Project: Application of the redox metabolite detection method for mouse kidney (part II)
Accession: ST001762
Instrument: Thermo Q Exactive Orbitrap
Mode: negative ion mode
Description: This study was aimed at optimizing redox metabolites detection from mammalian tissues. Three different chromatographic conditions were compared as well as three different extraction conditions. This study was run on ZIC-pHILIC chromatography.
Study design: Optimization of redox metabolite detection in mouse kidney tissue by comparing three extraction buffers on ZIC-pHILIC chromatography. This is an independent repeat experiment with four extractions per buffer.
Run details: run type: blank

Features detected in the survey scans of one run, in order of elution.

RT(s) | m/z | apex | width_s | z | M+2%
1181 | 179.056 | 2.5e4 | 16 | - | -
1181 | 591.788 | 2.5e4 | 10 | - | -
1181 | 420.864 | 2.4e4 | 4 | - | -
1181 | 459.828 | 2.4e4 | 9 | - | -
1182 | 548.796 | 3.2e4 | 7 | - | -
1182 | 308.883 | 5.4e4 | 3 | - | -
1182 | 96.988 | 5.2e4 | 55 | - | -
1182 | 406.882 | 4.6e4 | 39 | - | -
1182 | 116.080 | 3.8e4 | 69 | - | -
1182 | 99.009 | 3.2e4 | 18 | - | -
1182 | 375.870 | 3.1e4 | 4 | - | -
1182 | 159.066 | 2.9e4 | 15 | - | -
1182 | 547.809 | 2.8e4 | 4 | - | -
1182 | 256.916 | 2.8e4 | 4 | - | -
1182 | 200.174 | 2.7e4 | 10 | - | -
1182 | 353.877 | 2.4e4 | 12 | - | -
1184 | 356.885 | 5.1e4 | 4 | - | -
1184 | 246.942 | 4.5e4 | 12 | - | -
1184 | 318.889 | 4.4e4 | 13 | - | -
1184 | 562.800 | 3.1e4 | 6 | - | -
1184 | 293.891 | 3.0e4 | 7 | - | -
1184 | 503.823 | 2.9e4 | 6 | - | -
1184 | 236.174 | 2.7e4 | 5 | - | -
1184 | 234.932 | 2.4e4 | 5 | - | -
1185 | 247.912 | 4.1e4 | 3 | - | -
1185 | 101.989 | 4.0e4 | 22 | - | -
1185 | 174.955 | 3.6e4 | 7 | - | -
1185 | 303.903 | 3.5e4 | 9 | - | -
1185 | 137.024 | 3.5e4 | 21 | - | -
1185 | 189.943 | 3.2e4 | 10 | - | -
1185 | 542.792 | 3.2e4 | 4 | - | -
1185 | 622.758 | 3.1e4 | 4 | - | -
1185 | 412.849 | 3.1e4 | 8 | - | -
1185 | 230.936 | 2.9e4 | 11 | - | -
1185 | 272.922 | 2.9e4 | 4 | - | -
1185 | 290.888 | 2.8e4 | 4 | - | -
1185 | 406.869 | 2.8e4 | 7 | - | -
1185 | 121.041 | 2.7e4 | 12 | - | -
1185 | 238.128 | 2.7e4 | 4 | - | -
1185 | 409.851 | 2.5e4 | 6 | - | -
1186 | 485.823 | 2.4e4 | 12 | - | -
1187 | 363.867 | 4.9e4 | 5 | - | -
1187 | 258.909 | 4.3e4 | 4 | - | -
1187 | 429.838 | 4.2e4 | 13 | - | -
1187 | 401.871 | 3.6e4 | 11 | - | -
1187 | 336.889 | 3.3e4 | 12 | - | -
1187 | 594.794 | 3.1e4 | 9 | - | -
1187 | 421.850 | 3.1e4 | 5 | - | -
1187 | 494.828 | 2.9e4 | 9 | - | -
1187 | 332.900 | 2.8e4 | 16 | - | -
1187 | 538.804 | 2.7e4 | 5 | - | -
1187 | 274.925 | 2.6e4 | 5 | - | -
1188 | 438.865 | 3.3e4 | 16 | - | -
1188 | 424.853 | 5.0e4 | 3 | - | -
1188 | 338.885 | 4.7e4 | 26 | - | -
1188 | 824.730 | 3.4e4 | 6 | - | -
1188 | 341.869 | 3.3e4 | 25 | - | -
1188 | 250.920 | 3.2e4 | 18 | - | -
1188 | 227.071 | 3.2e4 | 4 | - | -
1188 | 220.147 | 3.2e4 | 24 | - | -
1188 | 432.841 | 2.7e4 | 7 | - | -
1188 | 546.789 | 2.5e4 | 6 | - | -
1188 | 221.155 | 2.5e4 | 9 | - | -
1190 | 229.935 | 5.1e4 | 17 | - | -
1190 | 178.975 | 4.9e4 | 40 | - | -
1190 | 391.868 | 4.2e4 | 12 | - | -
1190 | 418.867 | 4.0e4 | 40 | - | -
1190 | 111.009 | 3.6e4 | 16 | - | -
1190 | 296.908 | 3.4e4 | 7 | - | -
1190 | 478.858 | 2.8e4 | 15 | - | -
1190 | 235.904 | 2.7e4 | 6 | - | -
1190 | 302.897 | 2.6e4 | 15 | - | -
1190 | 161.009 | 2.6e4 | 6 | - | -
1190 | 356.378 | 2.5e4 | 9 | - | -
1191 | 335.883 | 5.2e4 | 24 | - | -
1191 | 343.871 | 5.1e4 | 6 | - | -
1191 | 135.030 | 5.0e4 | 66 | - | -
1191 | 115.004 | 4.9e4 | 34 | - | -
1191 | 189.943 | 3.5e4 | 19 | - | -
1191 | 493.810 | 3.3e4 | 9 | - | -
1191 | 494.828 | 3.2e4 | 4 | - | -
1191 | 381.869 | 3.0e4 | 6 | - | -
1191 | 143.916 | 2.9e4 | 24 | - | -
1191 | 234.933 | 2.9e4 | 9 | - | -
1191 | 409.868 | 2.5e4 | 7 | - | -
1191 | 184.961 | 2.5e4 | 6 | - | -
1193 | 286.922 | 5.1e4 | 54 | - | -
1193 | 371.871 | 4.4e4 | 13 | - | -
1193 | 100.040 | 3.1e4 | 15 | - | -
1193 | 96.009 | 2.8e4 | 9 | - | -
1193 | 235.953 | 2.8e4 | 7 | - | -
1193 | 536.796 | 2.4e4 | 9 | - | -
1194 | 408.860 | 5.2e4 | 16 | - | -
1194 | 255.901 | 4.5e4 | 9 | - | -
1194 | 182.010 | 3.4e4 | 15 | - | -
1194 | 470.837 | 2.7e4 | 10 | - | -
1194 | 223.134 | 2.7e4 | 18 | - | -
1194 | 224.916 | 2.5e4 | 3 | - | -
1194 | 199.134 | 2.5e4 | 6 | - | -
1194 | 339.200 | 2.5e4 | 5 | - | -
